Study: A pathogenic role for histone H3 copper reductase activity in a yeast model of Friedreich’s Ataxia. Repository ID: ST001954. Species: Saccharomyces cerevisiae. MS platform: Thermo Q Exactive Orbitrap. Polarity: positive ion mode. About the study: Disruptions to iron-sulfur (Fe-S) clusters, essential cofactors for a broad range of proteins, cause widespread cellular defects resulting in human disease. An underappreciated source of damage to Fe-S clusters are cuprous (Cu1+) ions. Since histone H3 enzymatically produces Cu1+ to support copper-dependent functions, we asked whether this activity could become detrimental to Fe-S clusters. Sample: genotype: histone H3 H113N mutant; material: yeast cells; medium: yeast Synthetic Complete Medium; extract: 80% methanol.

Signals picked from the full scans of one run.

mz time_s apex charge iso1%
219.9296 1061 1.3e4 - -
300.1948 1061 1.2e4 - -
212.1484 1061 1.2e4 - -
242.9104 1061 1.1e4 - -
251.0696 1065 1.5e5 1 9
119.0899 1065 2.4e4 - -
205.1186 1065 9.3e3 - -
461.1389 1068 2.6e4 - -
310.0866 1068 1.9e4 - -
212.0593 1071 1.1e5 - -
202.9181 1071 3.6e4 - -
212.0500 1071 2.4e4 - -
99.0922 1071 1.6e4 - -
166.1076 1071 1.5e4 - -
195.1223 1071 1.3e4 - -
170.0812 1071 1.2e4 - -
163.0614 1071 1.0e4 - -
212.0814 1075 4.1e4 - -
386.2067 1075 3.3e4 - -
237.1343 1075 1.5e4 - -
165.0772 1075 1.2e4 - -
133.0691 1075 1.2e4 - -
215.1391 1075 1.1e4 - -
234.9228 1075 9.3e3 - -
167.0929 1078 1.6e5 - -
212.1302 1078 1.1e5 - -
218.8959 1078 1.6e4 - -
212.0697 1078 1.5e4 - -
289.9340 1078 1.3e4 - -
150.0856 1078 1.1e4 - -
186.0586 1078 1.1e4 - -
235.9570 1078 9.8e3 - -
110.0969 1078 9.7e3 - -
358.2004 1082 2.2e4 - -
226.1077 1082 1.1e4 - -
212.0145 1085 7.1e4 - -
212.0734 1088 3.4e4 - -
189.0623 1088 1.4e4 - -
379.1643 1088 1.2e4 - -
126.0552 1092 5.1e4 - -
309.0946 1092 4.4e4 - -
151.0967 1092 1.1e4 - -
245.1497 1092 9.8e3 - -
174.1279 1092 9.4e3 - -
188.1759 1095 2.4e5 1 10
212.1376 1095 6.2e4 - -
212.1153 1095 4.2e4 - -
191.1180 1095 1.4e4 - -
166.0976 1095 1.1e4 - -
212.0524 1099 3.4e4 - -
148.0968 1099 1.5e4 - -
133.0319 1099 1.1e4 - -
227.2119 1099 9.6e3 - -
123.0555 1102 6.2e5 - -
195.1226 1102 1.4e4 - -
201.1129 1105 1.2e4 - -
136.0870 1105 9.7e3 - -
171.0999 1105 9.4e3 - -
330.0729 1108 4.1e4 - -
352.0550 1108 1.1e4 - -
212.1272 1112 1.1e5 - -
212.1196 1112 2.0e4 - -
285.1478 1112 1.2e4 - -
325.1433 1112 1.0e4 - -
127.0981 1115 1.3e4 - -
212.0535 1119 4.7e4 - -
242.1580 1119 1.0e4 - -
212.1771 1122 7.7e4 - -
212.0649 1122 7.0e4 - -
138.0582 1122 1.7e4 - -
145.0511 1122 1.4e4 - -
142.1228 1122 1.2e4 - -
217.9501 1122 1.1e4 - -
218.1388 1122 9.7e3 - -
187.1442 1122 9.5e3 - -
142.9482 1125 2.9e4 - -
221.0173 1129 1.3e4 - -
111.0445 1129 1.1e4 - -
212.0755 1135 3.1e4 - -
242.9993 1142 9.6e3 - -
271.1434 1149 2.0e5 1 8
151.0967 1149 1.1e4 - -
223.9544 1152 1.1e4 - -
141.0911 1152 9.3e3 - -
148.0870 1156 1.2e4 - -
212.1483 1156 9.9e3 - -
252.1443 1159 1.1e4 - -
127.0504 1159 9.3e3 - -
145.0189 1162 1.3e4 - -
332.0537 1165 1.1e4 - -
243.1378 1169 1.8e4 - -
198.1126 1172 1.2e4 - -
297.9601 1175 1.4e4 - -
164.9301 1175 1.3e4 - -
445.1650 1179 3.2e4 - -
216.0666 1179 1.0e4 - -
198.0171 1182 1.7e4 - -
269.1074 1182 1.0e4 - -
212.0636 1185 1.0e5 1 9
212.1783 1185 7.7e4 - -
